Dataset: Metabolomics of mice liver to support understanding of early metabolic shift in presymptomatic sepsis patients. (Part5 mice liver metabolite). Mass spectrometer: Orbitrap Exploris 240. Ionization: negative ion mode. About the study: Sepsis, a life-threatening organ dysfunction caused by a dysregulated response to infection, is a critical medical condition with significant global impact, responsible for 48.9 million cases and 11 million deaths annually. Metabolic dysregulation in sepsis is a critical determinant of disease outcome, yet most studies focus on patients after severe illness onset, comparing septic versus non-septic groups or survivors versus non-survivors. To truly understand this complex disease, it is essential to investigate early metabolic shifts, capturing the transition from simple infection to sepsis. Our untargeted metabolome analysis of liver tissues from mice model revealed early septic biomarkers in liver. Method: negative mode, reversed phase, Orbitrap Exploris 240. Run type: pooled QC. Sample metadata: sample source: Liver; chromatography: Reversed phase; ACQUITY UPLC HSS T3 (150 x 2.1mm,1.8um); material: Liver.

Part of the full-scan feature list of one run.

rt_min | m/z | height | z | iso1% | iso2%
7.18 | 666.207 | 1.8e5 | 1 | 27 | -
7.18 | 485.223 | 1.7e5 | - | - | -
7.18 | 615.210 | 1.4e5 | 1 | 27 | -
7.18 | 598.220 | 1.2e5 | - | - | -
7.18 | 394.229 | 9.7e4 | - | - | -
7.18 | 434.226 | 7.5e4 | - | - | -
7.18 | 371.230 | 7.4e4 | - | - | -
7.18 | 456.180 | 6.8e4 | - | - | -
7.19 | 376.224 | 2.7e5 | - | - | -
7.19 | 415.237 | 1.1e5 | 1 | 23 | 43
7.19 | 407.207 | 9.8e4 | - | - | -
7.19 | 195.103 | 8.5e4 | - | - | -
7.19 | 490.218 | 7.7e4 | - | - | -
7.19 | 151.113 | 7.4e4 | - | - | -
7.19 | 398.191 | 6.2e4 | - | - | -
7.19 | 611.197 | 5.3e4 | - | - | -
7.19 | 83.014 | 4.3e4 | - | - | -
7.19 | 219.066 | 4.1e4 | - | - | -
7.20 | 582.276 | 7.6e4 | - | - | -
7.20 | 504.260 | 6.1e4 | - | - | -
7.20 | 514.289 | 5.5e4 | - | - | -
7.20 | 527.269 | 4.5e4 | - | - | -
7.22 | 173.082 | 1.0e5 | - | - | -
7.23 | 520.192 | 7.0e4 | - | - | -
7.23 | 271.119 | 5.4e4 | - | - | -
7.24 | 406.199 | 1.9e5 | - | - | -
7.24 | 183.005 | 1.4e5 | - | - | -
7.24 | 167.108 | 8.1e4 | - | - | -
7.24 | 230.986 | 4.7e4 | - | - | -
7.24 | 294.982 | 4.4e4 | - | - | -
7.25 | 185.082 | 1.5e5 | - | - | -
7.25 | 730.383 | 5.6e4 | - | - | -
7.26 | 249.032 | 1.1e5 | - | - | -
7.26 | 611.415 | 1.1e5 | - | - | -
7.26 | 504.234 | 5.3e4 | - | - | -
7.28 | 390.240 | 2.4e5 | 1 | 19 | -
7.28 | 299.935 | 2.1e5 | - | - | -
7.28 | 301.932 | 7.5e4 | - | - | -
7.28 | 356.219 | 7.3e4 | - | - | -
7.29 | 102.949 | 2.9e5 | - | - | -
